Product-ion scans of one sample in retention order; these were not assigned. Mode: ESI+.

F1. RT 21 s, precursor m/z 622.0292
Vs >70%: 622.030 | M 10-30%: 540.003 | W <10%: 477.993,227.927,289.947,558.015,269.941,393.974,288.930,176.063,413.975,287.948,475.980,267.946,247.936,226.976,309.961,212.914

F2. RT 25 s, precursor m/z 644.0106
Vs >70%: 644.016 | M 10-30%: 176.064,280.959,266.947,226.042,164.920,382.872 | W <10%: 80.949,220.994,312.968,422.801,459.018,360.865,374.986,164.028,203.056,212.993,423.917

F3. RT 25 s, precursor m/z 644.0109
Vs >70%: 644.016 | M 10-30%: 203.027 | W <10%: 247.946,285.176,249.098,363.820,303.232,476.141,481.897,150.011,302.115,347.021,512.003,621.789,634.003,175.056,161.020,299.917

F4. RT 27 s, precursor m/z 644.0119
Vs >70%: 644.009 | W <10%: 642.215,164.916,219.028,177.067,538.087,293.984,169.037,197.037,426.006,554.987,275.028,501.475,150.972,322.927,421.968,516.016,154.044

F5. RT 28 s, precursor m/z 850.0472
Vs >70%: 808.000 | S 30-70%: 850.059,809.006 | M 10-30%: 675.978,245.934,299.933,227.925 | W <10%: 451.943,204.061,677.015,471.959,315.945,203.053,155.983,563.971,329.978,359.024,388.100

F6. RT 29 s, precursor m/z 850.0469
Vs >70%: 807.999 | S 30-70%: 850.053 | M 10-30%: 809.003,675.985,176.066,153.006 | W <10%: 227.925,449.951,226.053,228.910,299.921,451.951,245.934,368.978,523.962,693.984,175.990,514.134

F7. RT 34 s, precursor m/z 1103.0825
Vs >70%: 922.007 | M 10-30%: 182.080,923.007,165.056,677.970 | W <10%: 789.978,943.994,924.017,136.075,236.962,203.057,565.953,453.945,921.856,341.935,767.061,323.935,584.966

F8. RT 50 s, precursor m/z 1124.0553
Vs >70%: 203.052 | S 30-70%: 943.996 | M 10-30%: 944.978,209.088 | W <10%: 205.124,203.020,251.137,159.960,866.387,512.906,946.473,269.036,995.957,1094.497,592.876,171.187,331.814,800.408

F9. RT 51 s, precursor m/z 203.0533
Vs >70%: 159.969 | S 30-70%: 203.052,97.968,141.960,136.956,118.941,84.959 | M 10-30%: 113.965,161.013,160.962,142.958,179.025,179.978,145.067,117.063,148.981,147.010,177.980

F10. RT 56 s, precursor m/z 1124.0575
Vs >70%: 943.993 | S 30-70%: 203.052 | M 10-30%: 945.009,209.082,204.061 | W <10%: 922.021,116.035,504.893,922.136,259.172,541.948,209.049,551.068,862.519,467.837,844.992,291.068,735.826

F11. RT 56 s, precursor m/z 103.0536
Vs >70%: 103.053 | M 10-30%: 84.960,97.029 | W <10%: 84.081

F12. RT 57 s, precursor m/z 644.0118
Vs >70%: 644.015 | M 10-30%: 582.475,520.782,379.984,309.082,352.059,474.999,571.994,599.499,448.418,278.913,166.078,224.005,400.036 | W <10%: 273.923,385.939,526.960,414.821

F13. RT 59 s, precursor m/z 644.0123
Vs >70%: 644.010 | M 10-30%: 247.075,532.023 | W <10%: 366.119,275.997,277.831,372.062,572.945,288.899,588.987,475.005,614.959,459.878,260.973,371.090

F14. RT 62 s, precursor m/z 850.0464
Vs >70%: 808.000 | M 10-30%: 675.987,850.055 | W <10%: 809.004,319.935,227.925,431.941,543.951,359.950,808.966,149.951,496.017,727.209,563.950,592.901,216.956,320.917,166.914

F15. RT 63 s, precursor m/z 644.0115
Vs >70%: 644.018 | M 10-30%: 461.500,254.998,529.938,175.030,250.041,372.031,413.921,420.920,582.077,384.056,479.791,375.206 | W <10%: 379.068,409.143,567.006,527.056,181.205

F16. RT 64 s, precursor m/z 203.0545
Vs >70%: 203.053 | S 30-70%: 159.968,84.959,141.959,118.939,136.954 | M 10-30%: 179.002,161.006,145.015,90.948,97.967,142.960,160.966,113.962,174.009,145.068,154.964,128.953

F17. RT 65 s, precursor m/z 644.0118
Vs >70%: 644.020 | M 10-30%: 134.060,393.087,248.860 | W <10%: 222.000,296.053,456.054,541.160,408.951,276.996,232.940,411.690,626.350

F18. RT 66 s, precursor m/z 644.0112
Vs >70%: 644.017 | M 10-30%: 549.985,468.869,221.014,368.795,539.395 | W <10%: 454.014,521.087,429.936,438.951,222.018,253.015,317.997,350.086,415.909,587.155,372.982,297.999

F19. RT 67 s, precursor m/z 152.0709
Vs >70%: 152.072 | M 10-30%: 106.993,110.057,133.104,92.012,119.052,125.062 | W <10%: 89.058,120.041,134.990,150.037

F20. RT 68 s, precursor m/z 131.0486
Vs >70%: 103.055 | M 10-30%: 84.961,131.050,86.097,102.973 | W <10%: 108.849,85.061

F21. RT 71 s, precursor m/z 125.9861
Vs >70%: 84.959 | M 10-30%: 99.005 | W <10%: 96.996

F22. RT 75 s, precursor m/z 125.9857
Vs >70%: 84.960 | M 10-30%: 107.018 | W <10%: 83.048,102.969,106.994,106.942

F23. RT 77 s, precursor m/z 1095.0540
Vs >70%: 943.996 | S 30-70%: 174.054 | M 10-30%: 944.984 | W <10%: 921.996,622.911,643.495,890.806,1049.987,192.061,275.994,169.064,785.905,929.370,171.057,350.048,173.164,316.938,372.966

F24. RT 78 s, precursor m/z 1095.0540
Vs >70%: 943.993 | S 30-70%: 174.053,944.990 | M 10-30%: 196.035,625.069,562.881,360.782,565.960,183.957 | W <10%: 379.873,770.693,870.585,946.095,277.994,655.979,839.918,868.365,238.114

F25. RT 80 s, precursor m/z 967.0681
Vs >70%: 922.007 | S 30-70%: 275.993 | M 10-30%: 229.919,430.082,923.013 | W <10%: 370.979,350.124,442.471,812.949,175.991,251.907,391.900,803.925,409.870,460.773,379.981,807.805,724.831

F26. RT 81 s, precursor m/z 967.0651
Vs >70%: 922.010 | M 10-30%: 923.016,275.991,247.931,257.912,684.989,924.023 | W <10%: 239.094,132.045,716.882,836.463,196.033,248.911,229.918,299.927,339.946,392.088,396.069

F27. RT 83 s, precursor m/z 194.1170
Vs >70%: 194.116 | S 30-70%: 135.044 | M 10-30%: 146.973,164.982,106.993 | W <10%: 152.955,165.097,147.036,121.025,151.969,129.024,150.973,142.967

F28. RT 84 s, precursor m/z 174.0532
Vs >70%: 174.056 | M 10-30%: 156.958,77.038,140.950,156.938,115.074,155.968,105.991,131.120,133.935 | W <10%: 165.042,83.084,149.944,155.027,157.090,92.940

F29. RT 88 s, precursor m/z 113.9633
Vs >70%: 113.964 | S 30-70%: 90.946 | M 10-30%: 86.072,83.061

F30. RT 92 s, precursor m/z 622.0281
Vs >70%: 622.028 | M 10-30%: 205.093,188.069 | W <10%: 540.001,227.078,558.021,245.937,475.983,455.993,212.915,164.957,267.939,274.926,393.977,146.058,289.075,477.984,541.014

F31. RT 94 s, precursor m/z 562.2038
Vs >70%: 205.096,188.072 | M 10-30%: 146.059,189.075,206.099 | W <10%: 144.084,159.086,170.060,346.011,181.067,117.070,348.933,182.041,203.051,249.149,126.047,202.040,357.103

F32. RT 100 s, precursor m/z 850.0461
Vs >70%: 808.002 | M 10-30%: 675.966,319.935 | W <10%: 808.977,696.002,809.030,164.963,809.988,248.917,655.981,261.957,119.093,563.968,397.015,356.129,80.948,227.931,227.082

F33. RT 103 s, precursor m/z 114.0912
Vs >70%: 114.091 | W <10%: 90.949

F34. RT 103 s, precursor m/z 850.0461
Vs >70%: 808.000 | M 10-30%: 809.003,850.041,245.934 | W <10%: 349.987,498.464,339.935,387.033,155.982,655.985,175.985,675.999,677.001,742.680,299.919,595.004,209.975,248.922

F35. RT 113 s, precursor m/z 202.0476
Vs >70%: 202.049 | S 30-70%: 159.970,91.053 | M 10-30%: 160.958,112.078,185.977,118.928,157.965,162.004,99.946 | W <10%: 108.046,115.975,142.017,97.935,131.975,146.060,165.093,101.062

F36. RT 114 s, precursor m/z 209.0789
Vs >70%: 209.081 | M 10-30%: 168.023,200.083,97.009,168.949,155.105,175.116,166.982,131.993,180.076,167.072,157.021,126.956 | W <10%: 181.139,203.001

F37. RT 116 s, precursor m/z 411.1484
Vs >70%: 217.069 | M 10-30%: 235.083,195.084,218.076,327.050 | W <10%: 160.988,339.083,321.075,128.963,277.081,236.977,266.083,130.061,279.066,308.053,239.094,260.064,349.070

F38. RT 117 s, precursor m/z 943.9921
Vs >70%: 943.992 | M 10-30%: 287.103 | W <10%: 362.092,463.463,243.943,309.089,555.518,734.381,388.342,658.550,676.401,841.702,143.105,765.891,268.096,218.972,617.150,138.057

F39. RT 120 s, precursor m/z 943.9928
Vs >70%: 944.003 | M 10-30%: 565.971,249.960 | W <10%: 173.077,363.012,257.135,203.053,305.133,552.011,310.941,755.365,844.716,562.801,609.998,884.841,611.008,505.038,532.077

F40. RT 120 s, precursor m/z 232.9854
Vs >70%: 232.985 | M 10-30%: 153.031,186.933,152.072,84.958,143.998,165.005,180.102,197.129,167.940,152.994 | W <10%: 158.083,150.966,171.094

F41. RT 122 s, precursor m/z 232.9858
Vs >70%: 232.985 | M 10-30%: 125.988,145.017 | W <10%: 97.102,115.053,174.035,121.137,153.017,216.976,189.962,181.044,216.099,192.945,130.935

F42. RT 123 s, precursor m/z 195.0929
Vs >70%: 195.093 | M 10-30%: 135.042,138.062,148.079,179.110 | W <10%: 155.067,133.100,177.037,139.079

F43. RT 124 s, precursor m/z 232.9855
Vs >70%: 232.988 | M 10-30%: 125.937,153.033,125.990,173.071 | W <10%: 84.082,85.101,144.997,84.959,113.963,154.036,225.032,140.108,189.968,188.072

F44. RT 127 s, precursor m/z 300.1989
Vs >70%: 300.199 | S 30-70%: 193.138 | M 10-30%: 250.154,202.110,85.065,143.094 | W <10%: 216.127,165.110,159.067,203.105,280.998,81.067,206.147,250.102,275.072,173.124,216.095,252.994

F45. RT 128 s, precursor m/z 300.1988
Vs >70%: 300.201,143.094 | S 30-70%: 193.136,250.153 | M 10-30%: 167.088,159.067,184.134,123.118,251.158,216.116,184.098,272.181,86.096,135.086,134.920,283.137,136.993,179.017

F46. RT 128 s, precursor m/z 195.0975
Vs >70%: 195.095 | M 10-30%: 121.098,126.947,172.086 | W <10%: 135.044,153.956,148.066,124.088,138.067,191.025,172.977,138.046

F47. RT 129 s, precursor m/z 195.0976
Vs >70%: 195.101 | M 10-30%: 131.973,135.949,183.049,112.952,133.970,166.061,153.113,181.144,113.965,130.985,148.109,170.941,163.974,115.962,124.044,154.964,135.084

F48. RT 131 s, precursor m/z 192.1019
Vs >70%: 192.103 | M 10-30%: 108.989,150.010,181.070,84.962,118.066,117.058,118.981,131.976,145.054,146.044,154.973,146.058 | W <10%: 163.975,137.058,98.986,168.950,134.921

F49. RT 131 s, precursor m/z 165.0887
Vs >70%: 165.089 | M 10-30%: 130.049,143.997,136.075,146.057,116.988,84.961,149.017,148.089 | W <10%: 76.027,105.937,102.970,141.047,153.090,125.986

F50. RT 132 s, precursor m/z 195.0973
Vs >70%: 195.096 | M 10-30%: 138.069,120.081,121.029,135.042,172.975,125.019,170.942,113.942,186.971,121.101,193.019,145.036,134.101 | W <10%: 137.002,113.965,188.986,155.019

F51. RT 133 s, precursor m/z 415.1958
Vs >70%: 219.133,132.101 | S 30-70%: 86.096 | M 10-30%: 159.092,110.073,406.194,406.703,133.084,160.080,112.090,324.142,161.103,201.121,349.655,343.127,102.092,375.144,257.120

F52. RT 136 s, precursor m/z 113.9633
Vs >70%: 113.964 | W <10%: 90.946

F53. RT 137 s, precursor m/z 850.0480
Vs >70%: 808.001 | M 10-30%: 850.037,320.922,809.005,675.974,276.971 | W <10%: 687.935,491.975,544.088,450.833,606.713,832.808,319.935,327.174,236.958,669.525,324.900,227.928

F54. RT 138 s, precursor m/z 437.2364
Vs >70%: 437.239 | S 30-70%: 220.109,394.245 | M 10-30%: 433.051,435.188,136.084,430.742,218.967,435.269,86.095,167.117,429.383,222.127,242.993,395.104,264.149,110.070,302.041

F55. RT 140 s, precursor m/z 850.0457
Vs >70%: 807.995 | M 10-30%: 809.002,850.057,675.986 | W <10%: 130.105,240.136,828.597,832.933,843.430,359.948,180.115,287.131,628.390,129.102,705.847,837.415,847.013,197.125

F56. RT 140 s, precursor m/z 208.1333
Vs >70%: 208.131 | S 30-70%: 180.143,97.067,162.005,112.995,147.040,149.019,152.058,169.014,126.999 | M 10-30%: 166.993,189.907,106.988,166.977,167.034

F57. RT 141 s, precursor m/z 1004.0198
Vs >70%: 943.992 | M 10-30%: 944.953,460.102,917.408,911.864,997.906 | W <10%: 453.132,918.380,289.001,945.999,993.317,541.764,1000.970,331.926,353.051,264.840,902.753,829.998

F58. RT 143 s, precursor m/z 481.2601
Vs >70%: 481.259 | W <10%: 478.196,471.749,469.752,337.210,479.156,271.114,84.044,151.071,269.852,281.168,306.169,474.237,441.482,479.335,479.501,143.076,255.998

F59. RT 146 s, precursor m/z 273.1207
Vs >70%: 273.125 | W <10%: 125.941,165.106,186.933,138.055,184.969,233.038,139.071,169.045,116.002,225.113,251.996,255.124,182.095,212.108,268.927,195.903,196.089

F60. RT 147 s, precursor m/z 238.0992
Vs >70%: 238.103 | M 10-30%: 139.028,131.074 | W <10%: 168.041,160.995,193.126,117.056,197.132,215.022,167.046,130.054,171.013,181.050,207.107,183.985,156.975,166.037,166.014

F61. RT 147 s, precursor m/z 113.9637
Vs >70%: 113.963 | M 10-30%: 90.945

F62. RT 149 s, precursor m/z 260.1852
Vs >70%: 260.188 | S 30-70%: 85.028 | M 10-30%: 201.113 | W <10%: 144.106,178.067,145.106,199.095,176.983,234.040,236.012,187.118,182.087,218.083,140.963,221.921,126.022,212.934,165.990

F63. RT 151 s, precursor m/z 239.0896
Vs >70%: 239.090 | M 10-30%: 143.029,223.140,216.959,180.039,135.090,197.004 | W <10%: 117.057,217.037,126.953,194.023,141.098,165.083

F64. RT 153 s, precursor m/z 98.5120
Vs >70%: 96.010,87.002 | S 30-70%: 88.002,90.947,80.941 | M 10-30%: 82.015

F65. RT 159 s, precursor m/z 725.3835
Vs >70%: 725.376 | S 30-70%: 589.356,159.092,480.736,674.580,439.173,501.988,596.977,123.080,416.708,131.068,218.984,247.143,466.747,419.209 | M 10-30%: 239.123,246.112,481.980

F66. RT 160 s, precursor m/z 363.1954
Vs >70%: 86.096 | S 30-70%: 159.090 | M 10-30%: 132.102,110.069 | W <10%: 130.063,160.089,239.112,330.935,311.205,166.130,191.029,170.057,314.916,305.253,115.089,93.043,102.049,284.212

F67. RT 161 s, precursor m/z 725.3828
Vs >70%: 725.389 | M 10-30%: 387.184,434.931,584.995,561.420,357.227,588.788,663.358,446.865,239.093,121.080,313.160,160.041,309.193,594.786,374.122,650.817,723.000

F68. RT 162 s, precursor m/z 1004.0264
Vs >70%: 943.989 | M 10-30%: 945.020,83.022 | W <10%: 946.010,944.987,794.263,740.429,337.895,416.893,239.160,718.232,293.084,440.450,780.737,976.167,306.036,427.105,394.935

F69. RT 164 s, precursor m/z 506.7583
Vs >70%: 129.102,506.757 | S 30-70%: 84.080 | M 10-30%: 104.052,497.783,102.055,213.087,130.053,86.096,244.128,226.115,407.229,240.140 | W <10%: 173.096,215.140,497.746,344.123,436.910

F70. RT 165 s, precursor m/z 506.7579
Vs >70%: 506.752,129.101,102.054 | S 30-70%: 502.257,130.048,498.274,213.089,244.129 | M 10-30%: 496.252,201.088,104.050,370.219,216.121,458.701,149.025,475.307,84.045,129.959

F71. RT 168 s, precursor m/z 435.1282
Vs >70%: 435.130 | S 30-70%: 417.114 | W <10%: 293.106,119.008,323.014,228.056,299.032,399.095,211.148,312.949,321.135,120.064,362.012,387.133,415.401,138.992,232.039,243.052

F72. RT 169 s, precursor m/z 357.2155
Vs >70%: 357.216 | S 30-70%: 250.156,143.094,216.126 | M 10-30%: 123.117,202.107,263.157 | W <10%: 145.053,292.197,159.068,171.031,124.123,144.888,251.163,102.089,155.071,338.885,159.113

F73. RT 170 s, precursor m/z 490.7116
Vs >70%: 490.709 | S 30-70%: 110.071 | M 10-30%: 424.916,189.014,291.117,250.150,393.166,229.060,249.053,86.095,350.071,461.180,247.088,319.025,249.011,299.087,293.066,311.215

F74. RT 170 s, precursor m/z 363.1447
Vs >70%: 159.117 | M 10-30%: 160.120,141.019,363.145 | W <10%: 117.070,199.114,299.133,159.029,95.012,159.076

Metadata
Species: Homo sapiens
Instrument: maXis 4G
Preparation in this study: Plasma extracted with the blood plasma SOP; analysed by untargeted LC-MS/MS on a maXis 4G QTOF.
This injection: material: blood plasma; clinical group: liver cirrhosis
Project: Nobel twin study blood plasma
